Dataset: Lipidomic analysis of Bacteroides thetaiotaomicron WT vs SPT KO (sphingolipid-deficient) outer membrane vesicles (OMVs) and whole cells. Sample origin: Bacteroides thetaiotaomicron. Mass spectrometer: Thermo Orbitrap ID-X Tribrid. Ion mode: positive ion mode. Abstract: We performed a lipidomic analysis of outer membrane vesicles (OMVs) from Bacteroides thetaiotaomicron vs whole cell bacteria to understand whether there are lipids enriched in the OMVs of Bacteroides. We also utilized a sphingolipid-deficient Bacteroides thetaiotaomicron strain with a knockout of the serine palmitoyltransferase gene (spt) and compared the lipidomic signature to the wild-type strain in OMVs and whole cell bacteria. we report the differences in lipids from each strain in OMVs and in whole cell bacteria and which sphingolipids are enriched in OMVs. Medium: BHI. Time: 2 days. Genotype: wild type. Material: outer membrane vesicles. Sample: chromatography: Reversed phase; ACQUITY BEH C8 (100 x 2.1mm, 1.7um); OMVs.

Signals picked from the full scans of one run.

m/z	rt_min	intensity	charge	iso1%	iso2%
838.477	7.07	1.9e5	1	57	20
521.258	7.07	7.7e4	-	-	-
1240.811	7.07	5.8e4	1	83	-
453.442	7.07	2.7e5	1	29	-
664.510	7.11	1.2e5	2	66	-
510.855	7.11	5.1e4	-	-	-
780.648	7.12	5.0e4	1	60	-
505.299	7.14	8.7e4	-	-	-
922.613	7.15	7.7e4	-	-	-
453.442	7.17	1.4e5	1	40	-
383.331	7.17	5.0e4	-	-	-
921.610	7.17	1.1e5	-	-	-
708.518	7.17	6.5e4	1	44	-
630.411	7.18	1.4e5	1	34	-
692.381	7.18	5.1e4	1	46	-
467.410	7.19	8.4e4	1	34	-
646.376	7.19	6.0e4	1	39	-
505.329	7.19	5.6e4	-	-	-
652.393	7.19	5.5e4	1	34	-
498.346	7.19	2.2e5	1	28	-
714.363	7.19	7.1e4	1	39	-
519.276	7.19	5.7e4	-	-	-
887.638	7.20	7.3e4	1	57	-
470.332	7.21	2.1e5	-	-	-
463.309	7.21	8.8e4	1	25	-
509.351	7.21	5.3e4	-	-	-
653.442	7.22	7.3e4	1	42	-
907.643	7.22	6.2e4	1	73	-
711.495	7.22	6.0e4	1	40	-
505.308	7.22	5.8e4	-	-	-
367.336	7.23	8.4e4	-	-	-
439.355	7.23	2.8e5	1	38	-
875.421	7.23	5.9e4	1	53	-
861.405	7.24	1.4e5	1	50	16
799.435	7.24	1.2e5	1	40	-
937.392	7.24	5.3e4	1	61	-
923.376	7.25	7.6e4	1	52	-
929.393	7.25	5.1e4	1	44	-
842.580	7.25	1.3e5	1	61	17
1224.817	7.26	1.6e5	1	78	35
599.463	7.26	1.2e5	1	44	-
540.426	7.27	1.1e5	1	31	-
694.033	7.28	5.8e4	-	-	-
680.450	7.30	1.6e5	1	37	-
693.531	7.31	7.5e4	1	38	-
491.350	7.31	1.2e5	1	41	-
451.357	7.31	9.3e4	1	29	-
682.448	7.33	2.5e5	1	40	8
449.360	7.33	1.1e5	1	26	-
427.378	7.34	8.8e4	1	39	-
248.966	7.34	5.1e4	-	-	-
386.864	7.35	1.3e5	-	-	-
442.868	7.37	1.1e5	-	-	-
445.310	7.39	1.4e5	1	27	-
467.292	7.39	2.5e5	1	35	-
723.387	7.42	5.6e4	1	37	-
790.350	7.43	1.9e5	1	31	-
551.329	7.43	6.4e4	1	39	-
681.386	7.43	6.4e4	2	62	-
846.353	7.43	5.6e4	1	41	-
349.673	7.43	5.0e4	2	40	-
666.408	7.43	3.0e5	1	33	7
742.395	7.43	1.8e5	1	37	-
720.413	7.43	1.5e5	1	44	-
796.367	7.43	1.4e5	1	45	-
804.365	7.43	1.1e5	1	37	-
1243.882	7.43	8.9e4	1	68	-
641.418	7.43	8.8e4	2	80	-
810.382	7.43	8.6e4	1	46	-
832.338	7.43	7.7e4	1	43	-
734.396	7.43	7.7e4	1	30	-
764.350	7.43	7.4e4	1	33	-
745.369	7.43	6.8e4	1	37	-
663.400	7.43	6.0e4	2	74	-
894.308	7.43	5.4e4	1	29	-
864.354	7.43	5.0e4	-	-	-
858.337	7.44	8.2e4	1	22	-
872.353	7.44	6.8e4	1	52	-
702.214	7.45	1.9e5	1	49	35
493.387	7.47	1.7e5	1	27	-
530.442	7.47	1.0e5	1	33	-
535.397	7.47	7.3e4	1	46	-
593.476	7.47	6.6e4	1	39	-
634.445	7.47	7.8e4	-	-	-
722.553	7.47	5.7e4	2	88	-
483.345	7.48	6.1e4	-	-	-
635.461	7.48	9.3e4	-	-	-
651.426	7.49	7.5e4	1	39	-
630.505	7.49	4.8e4	-	-	-
595.468	7.50	6.0e4	1	40	-
552.197	7.50	5.7e4	-	-	-
569.454	7.50	5.5e4	-	-	-
570.458	7.50	5.1e4	-	-	-
889.437	7.51	9.5e4	1	52	-
549.449	7.51	5.9e4	1	47	-
875.421	7.52	2.3e5	1	45	15
813.450	7.52	1.7e5	1	45	11
937.392	7.52	1.1e5	1	43	16
951.407	7.52	7.9e4	1	42	-
957.424	7.52	6.4e4	-	-	-
979.379	7.52	4.9e4	1	53	-
505.290	7.52	9.2e4	1	48	-
943.408	7.53	7.7e4	1	36	-
798.550	7.54	4.8e4	-	-	-
615.485	7.54	6.1e4	-	-	-
642.211	7.57	5.2e4	1	61	-
694.466	7.58	1.9e5	1	39	14
516.426	7.58	5.8e4	1	31	-
521.381	7.58	6.8e4	-	-	-
360.864	7.58	5.1e4	-	-	-
579.546	7.59	1.3e5	1	36	-
581.562	7.59	7.2e4	-	-	-
569.385	7.60	1.9e5	1	31	-
564.429	7.60	8.4e4	1	40	-
648.460	7.60	1.2e5	1	40	-
460.868	7.61	6.2e4	-	-	-
503.455	7.63	2.6e5	1	29	-
539.526	7.64	5.7e4	-	-	-
526.447	7.67	2.3e5	1	34	-
922.339	7.70	5.4e4	-	-	-
509.351	7.70	5.2e4	-	-	-
886.368	7.70	9.5e4	1	40	-
728.955	7.70	6.5e4	2	72	-
749.904	7.70	5.7e4	-	-	-
379.683	7.70	5.1e4	-	-	-
900.384	7.70	4.9e4	-	-	-
655.434	7.71	2.8e5	2	82	-
804.365	7.71	2.7e5	1	36	9
756.410	7.71	2.4e5	1	36	-
695.401	7.71	1.8e5	2	96	-
666.425	7.71	1.8e5	2	53	-
684.410	7.71	1.6e5	2	59	-
846.353	7.71	1.4e5	1	36	-
521.258	7.71	1.1e5	1	31	-
1293.895	7.71	1.1e5	1	101	41
737.403	7.71	9.9e4	1	41	-
1006.635	7.71	9.5e4	-	-	-
711.409	7.71	9.1e4	2	57	-
1337.859	7.71	9.0e4	1	66	-
860.369	7.71	7.8e4	1	41	-
356.681	7.71	7.4e4	2	40	-
914.341	7.71	6.6e4	-	-	-
698.476	7.71	6.3e4	-	-	-
1009.644	7.71	6.0e4	-	-	-
694.513	7.71	5.5e4	-	-	-
995.143	7.71	5.2e4	2	103	-
1003.626	7.71	4.8e4	-	-	-
734.429	7.72	2.8e5	1	41	13
810.382	7.72	2.2e5	1	35	-
818.381	7.72	1.7e5	1	39	-
677.416	7.72	1.3e5	2	96	-
778.366	7.72	1.2e5	1	35	-
824.398	7.72	1.2e5	1	29	-
748.411	7.72	1.2e5	1	31	-
759.385	7.72	1.1e5	1	29	-
379.248	7.72	1.0e5	-	-	-
872.352	7.72	9.1e4	1	43	-
878.369	7.72	8.1e4	1	40	-
1074.622	7.72	6.5e4	-	-	-
1315.877	7.72	6.1e4	1	84	-
1309.860	7.72	5.5e4	1	91	-
888.342	7.72	5.4e4	-	-	-
1040.127	7.72	5.2e4	-	-	-
889.344	7.72	5.2e4	-	-	-
908.324	7.72	6.6e4	1	55	-
732.366	7.73	4.8e4	-	-	-
812.565	7.75	5.2e4	1	72	-
827.466	7.76	2.0e5	1	48	-
467.410	7.76	9.6e4	-	-	-
965.423	7.76	8.9e4	1	45	-
563.465	7.76	6.1e4	-	-	-
768.922	7.76	6.0e4	2	83	-
971.440	7.76	5.2e4	1	55	-
813.467	7.76	5.1e4	2	74	-
889.437	7.76	2.7e5	1	43	13
644.521	7.76	2.6e5	1	37	-
609.484	7.76	1.8e5	1	40	-
951.407	7.76	1.6e5	1	43	-
903.452	7.76	1.3e5	1	36	-
733.429	7.76	1.3e5	-	-	-
666.445	7.76	9.6e4	1	29	-
671.459	7.76	9.1e4	1	41	-
502.447	7.76	6.4e4	-	-	-
957.424	7.77	1.0e5	1	39	-
795.400	7.77	6.0e4	1	43	-
993.395	7.77	5.0e4	1	48	-
583.470	7.78	2.8e5	1	44	-
390.371	7.78	5.8e4	-	-	-
368.389	7.79	1.8e5	1	20	-
662.501	7.79	1.4e5	1	33	-
778.539	7.80	7.1e4	1	48	-
684.483	7.80	5.6e4	1	58	-
665.442	7.82	2.6e5	-	-	-
698.500	7.82	2.8e5	1	51	15
708.481	7.82	2.4e5	1	38	10
640.588	7.82	5.6e4	1	42	-
597.484	7.83	8.6e4	-	-	-
510.855	7.84	5.2e4	-	-	-
374.880	7.86	6.0e4	-	-	-
667.562	7.86	4.8e4	1	37	-
